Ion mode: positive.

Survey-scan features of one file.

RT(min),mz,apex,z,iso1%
7.07,141.962,4.1e1,-,-
7.08,169.982,2.1e1,-,-
7.09,102.019,1.5e1,-,-
7.11,143.966,1.8e1,-,-
7.12,114.972,1.6e1,-,-
7.12,156.982,1.6e1,-,-
7.12,645.293,8.1e0,-,-
7.14,110.022,2.1e1,-,-
7.14,100.510,1.7e1,-,-
7.14,301.067,1.2e1,-,-
7.15,424.147,1.4e1,-,-
7.15,266.062,4.8e1,-,-
7.15,681.428,1.9e1,-,-
7.15,387.152,1.8e1,-,-
7.15,257.190,1.7e1,-,-
7.15,346.257,1.5e1,-,-
7.15,362.138,1.4e1,-,-
7.15,283.116,1.2e1,-,-
7.15,107.086,9.7e0,-,-
7.16,360.280,3.7e1,-,-
7.16,159.121,2.6e1,-,-
7.16,135.117,1.5e1,-,-
7.17,374.294,3.6e1,-,-
7.17,384.152,1.6e1,-,-
7.17,159.968,1.2e1,-,-
7.17,163.037,8.9e0,-,-
7.20,315.240,1.0e1,-,-
7.21,112.959,1.3e1,-,-
7.22,497.144,2.6e1,-,-
7.23,154.993,1.6e1,-,-
7.24,159.974,1.6e1,-,-
7.25,241.885,1.2e1,-,-
7.25,114.969,1.0e1,-,-
7.26,319.990,1.3e1,-,-
7.27,113.012,9.1e0,-,-
7.28,117.963,1.4e1,-,-
7.29,186.959,4.6e1,-,-
7.31,171.996,1.4e1,-,-
7.31,114.973,1.1e1,-,-
7.32,156.974,1.0e1,-,-
7.33,143.966,1.4e1,-,-
7.34,112.963,2.1e1,-,-
7.34,159.969,1.7e1,-,-
7.37,102.017,1.2e1,-,-
7.38,110.020,3.2e1,-,-
7.39,169.979,1.9e1,-,-
7.40,130.011,1.7e1,-,-
7.41,115.967,2.0e1,-,-
7.41,184.987,1.3e1,-,-
7.43,169.984,1.8e1,-,-
7.46,100.511,1.4e1,-,-
7.46,184.996,1.2e1,-,-
7.47,171.998,1.3e1,-,-
7.48,258.893,1.3e1,-,-
7.48,241.895,1.2e1,-,-
7.48,142.987,8.1e0,-,-
7.50,141.963,4.6e1,-,-
7.50,153.984,8.1e0,-,-
7.51,186.961,5.0e1,-,-
7.52,285.073,1.4e1,-,-
7.53,147.119,3.5e1,-,-
7.53,171.991,1.4e1,-,-
7.54,165.130,3.1e1,-,-
7.54,114.972,9.8e0,-,-
7.54,154.992,9.3e0,-,-
7.55,102.017,1.8e1,-,-
7.55,159.969,1.6e1,-,-
7.58,426.175,1.3e1,-,-
7.58,182.982,1.2e1,-,-
7.58,612.302,1.1e1,-,-
7.59,171.105,1.3e1,-,-
7.59,720.415,1.1e1,-,-
7.59,387.170,5.2e1,-,-
7.59,177.131,3.7e1,-,-
7.59,133.102,2.1e1,-,-
7.59,179.148,1.2e1,-,-
7.60,717.414,4.7e1,-,-
7.60,213.154,3.6e1,-,-
7.60,362.295,3.4e1,-,-
7.60,354.243,3.2e1,-,-
7.60,278.221,2.7e1,-,-
7.60,135.118,2.0e1,-,-
7.60,139.990,1.7e1,-,-
7.60,507.378,1.7e1,-,-
7.61,158.010,2.2e1,-,-
7.61,241.885,1.2e1,-,-
7.62,169.977,1.5e1,-,-
7.63,140.997,1.1e1,-,-
7.63,114.973,1.1e1,-,-
7.63,137.987,8.1e0,-,-
7.64,169.982,1.6e1,-,-
7.64,111.987,1.9e1,-,-
7.64,114.970,1.1e1,-,-
7.65,112.519,1.0e1,-,-
7.67,149.026,9.1e0,-,-
7.67,295.233,9.0e0,-,-
7.70,273.086,2.2e1,-,-
7.70,453.275,1.7e1,-,-
7.70,133.104,1.4e1,-,-
7.70,270.099,1.3e1,-,-
7.71,119.087,2.2e1,-,-
7.71,241.894,1.4e1,-,-
7.71,155.002,1.0e1,-,-
7.72,139.028,1.0e1,-,-
7.73,186.957,4.1e1,1,12
7.74,156.969,1.1e1,-,-
7.75,141.966,4.6e1,-,-
7.75,156.974,1.7e1,-,-
7.75,112.518,8.4e0,-,-
7.76,223.990,8.1e0,-,-
7.77,130.010,1.6e1,-,-
7.79,115.968,1.7e1,-,-
7.80,159.969,1.3e1,-,-
7.81,117.965,1.0e1,-,-
7.83,111.984,2.2e1,-,-
7.83,165.990,8.1e0,-,-
7.84,111.522,1.4e1,-,-
7.84,130.008,1.1e1,-,-
7.85,145.933,1.4e1,-,-
7.86,171.994,1.6e1,-,-
7.86,143.965,1.1e1,-,-
7.86,112.516,8.1e0,-,-
7.86,149.953,8.1e0,-,-
7.87,100.509,1.9e1,-,-
7.87,139.992,1.8e1,-,-
7.87,159.966,1.6e1,-,-
7.87,111.519,1.0e1,-,-
7.89,115.966,1.9e1,-,-
7.89,117.934,8.1e0,-,-
7.90,113.016,1.0e1,-,-
7.91,143.963,1.5e1,-,-
7.92,154.991,1.9e1,-,-
7.92,602.360,4.2e1,-,-
7.92,111.988,2.1e1,-,-
7.92,126.963,1.0e1,-,-
7.93,640.257,2.3e1,-,-
7.93,679.272,2.0e1,-,-
7.94,505.292,2.6e1,-,-
7.95,100.509,2.1e1,-,-
7.95,641.244,1.3e1,-,-
7.95,738.174,1.1e1,-,-
7.96,231.057,9.6e0,-,-
7.97,513.291,2.1e1,-,-
7.98,547.298,2.4e1,-,-
7.98,275.888,8.1e0,-,-
8.00,169.984,2.0e1,-,-
8.01,158.006,2.8e1,-,-
8.02,114.967,1.0e1,-,-
8.02,112.521,1.0e1,-,-
8.03,111.986,2.6e1,-,-
8.04,139.991,1.7e1,-,-
8.06,156.967,1.8e1,-,-
8.06,111.521,1.6e1,-,-
8.07,112.518,1.1e1,-,-
8.08,112.961,1.8e1,-,-
8.08,301.256,1.8e1,-,-
8.08,549.317,1.5e1,-,-
8.08,126.959,8.1e0,-,-
8.09,182.968,9.8e0,-,-
8.12,145.938,1.5e1,-,-
8.14,159.971,1.3e1,-,-
8.14,149.026,1.3e1,-,-
8.15,172.000,1.3e1,-,-
8.16,113.016,1.0e1,-,-
8.18,139.989,1.6e1,-,-
8.19,114.973,1.1e1,-,-
8.19,111.522,1.6e1,-,-
8.21,117.934,9.1e0,-,-
8.24,102.012,8.1e0,-,-
8.25,241.891,1.7e1,-,-
8.25,145.937,1.7e1,-,-
8.25,303.883,1.2e1,-,-
8.26,258.900,1.2e1,-,-
8.27,114.969,1.4e1,-,-
8.29,117.965,1.1e1,-,-
8.30,143.964,1.2e1,-,-
8.31,228.202,4.9e1,1,16
8.32,228.199,4.8e1,-,-
8.34,236.942,1.1e1,-,-
8.35,139.990,1.7e1,-,-
8.36,140.965,1.1e1,-,-
8.37,141.962,4.4e1,-,-
8.37,154.989,1.5e1,-,-
8.37,140.998,1.3e1,-,-
8.37,145.933,1.2e1,-,-
8.38,112.017,4.6e1,-,-
8.39,158.158,1.1e1,-,-
8.41,159.968,1.3e1,-,-
8.41,145.959,9.1e0,-,-
8.43,156.969,1.2e1,-,-
8.44,547.293,1.1e1,-,-
8.45,171.994,1.5e1,-,-
8.45,600.341,1.2e1,-,-
8.45,141.003,9.1e0,-,-
8.46,111.987,2.5e1,-,-
8.46,102.016,1.2e1,-,-
8.46,258.892,1.0e1,-,-
8.47,145.930,1.1e1,-,-
8.49,143.967,1.4e1,-,-
8.51,130.011,1.7e1,-,-
8.51,159.972,1.3e1,-,-
8.51,140.998,1.1e1,-,-
8.51,117.936,9.1e0,-,-
8.52,112.954,1.2e1,-,-
8.53,126.965,1.2e1,-,-
8.54,141.962,3.7e1,-,-
8.55,111.984,2.9e1,-,-
8.56,114.973,1.4e1,-,-
8.57,128.957,5.0e1,-,-
8.57,112.960,1.6e1,-,-
8.57,102.018,1.3e1,-,-
8.58,171.999,1.5e1,-,-
8.59,117.934,1.0e1,-,-
8.60,169.979,2.2e1,-,-
8.60,141.990,1.4e1,-,-
8.62,236.942,1.0e1,-,-
8.63,111.521,1.6e1,-,-
8.65,154.994,1.2e1,-,-
8.67,265.114,8.7e0,-,-
8.68,141.962,3.9e1,-,-
8.69,139.988,2.6e1,-,-
8.69,100.011,9.1e0,-,-
8.69,153.988,8.9e0,-,-
8.70,114.969,1.4e1,-,-
8.71,154.992,1.4e1,-,-
8.71,102.011,1.0e1,-,-
8.71,114.977,1.0e1,-,-
8.71,113.015,8.5e0,-,-
8.72,140.997,1.1e1,-,-
8.72,117.967,8.1e0,-,-
8.74,145.937,1.5e1,-,-
8.74,143.044,1.0e1,-,-
8.75,112.517,1.1e1,-,-
8.76,112.960,2.0e1,-,-
8.76,140.961,8.1e0,-,-
8.79,187.963,1.2e1,-,-
8.79,241.884,1.7e1,-,-
8.79,171.998,1.2e1,-,-
8.79,236.951,9.1e0,-,-
8.80,111.986,2.5e1,-,-
8.81,115.969,1.9e1,-,-
8.82,111.519,1.5e1,-,-
8.82,117.961,1.1e1,-,-
8.83,158.007,2.8e1,-,-
8.83,130.011,1.2e1,-,-
8.84,139.987,1.7e1,-,-
8.85,303.886,9.1e0,-,-
8.87,258.897,1.5e1,-,-
8.88,113.017,9.1e0,-,-
8.89,154.993,2.0e1,-,-
8.89,111.982,1.9e1,-,-
8.89,241.889,1.7e1,-,-
8.89,112.518,1.4e1,-,-
8.90,275.203,2.8e1,-,-
8.90,143.962,1.6e1,-,-
8.90,158.003,2.2e1,-,-
8.91,111.523,1.7e1,-,-
8.94,141.962,4.0e1,-,-
8.94,158.008,2.6e1,-,-
8.95,156.974,1.9e1,-,-
8.95,111.987,1.8e1,-,-
8.95,143.042,8.1e0,-,-
8.96,186.960,5.1e1,-,-
8.96,169.983,1.6e1,-,-
8.98,141.966,5.0e1,-,-
8.98,258.889,1.0e1,-,-
8.99,117.965,9.6e0,-,-
9.00,101.073,8.1e0,-,-
9.01,141.000,9.1e0,-,-
9.01,140.961,8.5e0,-,-
9.01,297.242,1.3e1,-,-
9.01,184.972,9.1e0,-,-
9.04,111.521,1.3e1,-,-
9.05,130.013,1.4e1,-,-
9.08,126.963,9.7e0,-,-
9.09,143.969,1.5e1,-,-
9.09,112.961,1.3e1,-,-
9.11,466.221,4.8e1,-,-
9.11,486.101,3.6e1,-,-
9.11,281.110,2.9e1,-,-
9.11,158.004,2.7e1,-,-
9.11,467.233,2.1e1,-,-
9.11,487.119,2.0e1,-,-
9.11,489.113,1.5e1,-,-
9.12,425.138,4.6e1,-,-
9.12,440.100,1.2e1,-,-
9.12,106.070,1.2e1,-,-
9.12,119.050,8.1e0,-,-
9.12,488.268,2.2e1,-,-
9.12,426.150,1.6e1,-,-
9.14,147.064,9.1e0,-,-
9.16,158.010,2.2e1,-,-
9.18,111.986,2.0e1,-,-
9.19,186.961,4.8e1,-,-
9.20,154.990,2.3e1,-,-
9.21,241.890,1.9e1,-,-
9.21,165.988,1.0e1,-,-
9.22,115.969,2.1e1,-,-
9.23,169.980,1.5e1,-,-
9.23,140.998,1.3e1,-,-
9.23,114.970,1.0e1,-,-
9.24,102.014,1.1e1,-,-
9.24,139.028,9.1e0,-,-
9.25,141.963,4.1e1,-,-
9.28,143.966,1.5e1,-,-
9.29,139.993,2.3e1,-,-
9.29,143.043,9.1e0,-,-
9.30,117.962,1.0e1,-,-
9.31,241.887,1.8e1,-,-
9.33,100.509,2.1e1,-,-
9.33,140.998,9.3e0,-,-
9.33,274.867,9.1e0,-,-
9.34,158.003,2.5e1,-,-
9.34,159.971,1.9e1,-,-
9.36,115.969,2.5e1,-,-
9.36,184.984,1.6e1,-,-
9.36,303.886,1.0e1,-,-
9.36,113.016,9.7e0,-,-
9.36,112.518,9.1e0,-,-
9.38,171.995,1.6e1,-,-
9.38,156.970,8.6e0,-,-
9.40,137.986,8.1e0,-,-
9.41,111.987,2.3e1,-,-
9.43,100.509,2.5e1,-,-
9.43,130.013,1.8e1,-,-
9.45,102.012,1.0e1,-,-
9.48,156.969,1.2e1,-,-
9.49,139.991,2.0e1,-,-
9.49,158.010,1.9e1,-,-
9.49,316.283,1.5e1,-,-
9.50,241.890,1.9e1,-,-
9.50,111.523,1.7e1,-,-
9.52,169.978,1.7e1,-,-
9.53,143.963,1.7e1,-,-
9.53,145.941,1.7e1,-,-
9.54,158.003,2.1e1,-,-
9.54,153.990,8.1e0,-,-
9.55,113.016,1.1e1,-,-
9.56,111.985,2.2e1,-,-
9.56,117.962,1.2e1,-,-
9.56,102.013,1.1e1,-,-
9.56,112.516,9.1e0,-,-
9.57,156.972,1.4e1,-,-
9.58,184.992,1.6e1,-,-
9.59,114.973,9.5e0,-,-
9.60,139.028,8.2e0,-,-
9.60,140.997,8.1e0,-,-
9.61,130.010,1.6e1,-,-
9.61,113.013,1.3e1,-,-
9.62,115.967,2.4e1,-,-
9.66,111.523,2.4e1,-,-
9.66,143.962,2.1e1,-,-
9.67,112.969,1.4e1,-,-
9.67,141.964,4.7e1,-,-
9.67,171.991,1.2e1,-,-
9.68,102.013,8.1e0,-,-
9.69,112.519,1.3e1,-,-
9.72,154.995,1.5e1,-,-
9.72,137.993,8.4e0,-,-
9.74,169.984,1.2e1,-,-
9.74,112.517,1.0e1,-,-
9.75,117.963,1.3e1,-,-
9.75,145.931,1.3e1,-,-
9.76,165.988,1.6e1,-,-
9.77,184.988,2.0e1,-,-
9.79,943.919,1.0e1,-,-
9.79,112.958,9.1e0,-,-
9.79,1178.874,8.1e0,-,-
9.80,241.890,1.9e1,-,-
9.81,1179.127,1.1e1,-,-
9.82,186.962,4.5e1,-,-
9.82,1191.373,1.5e1,-,-
9.82,953.497,1.1e1,-,-
9.83,169.980,1.6e1,-,-
9.83,1179.645,1.4e1,-,-
9.83,171.998,1.0e1,-,-
9.83,100.015,1.0e1,-,-
9.84,139.989,2.4e1,-,-
9.85,113.018,1.2e1,-,-
9.85,1191.645,1.1e1,-,-
9.85,144.989,9.7e0,-,-
9.87,111.983,2.2e1,-,-
9.87,258.887,1.1e1,-,-
9.88,183.084,3.2e1,-,-
9.90,145.933,1.8e1,-,-
9.94,112.521,1.4e1,-,-
9.94,184.990,2.4e1,-,-
9.96,110.019,3.5e1,-,-
9.96,241.886,1.3e1,-,-
9.97,172.001,1.7e1,-,-
9.98,139.989,2.7e1,-,-
9.99,101.071,1.0e1,-,-
10.00,141.966,4.1e1,-,-
10.02,113.015,1.4e1,-,-
10.02,130.009,1.2e1,-,-
10.02,153.983,9.1e0,-,-
10.04,159.972,1.5e1,-,-
10.05,128.956,3.8e1,-,-
10.05,182.977,1.6e1,-,-
10.05,143.960,1.5e1,-,-
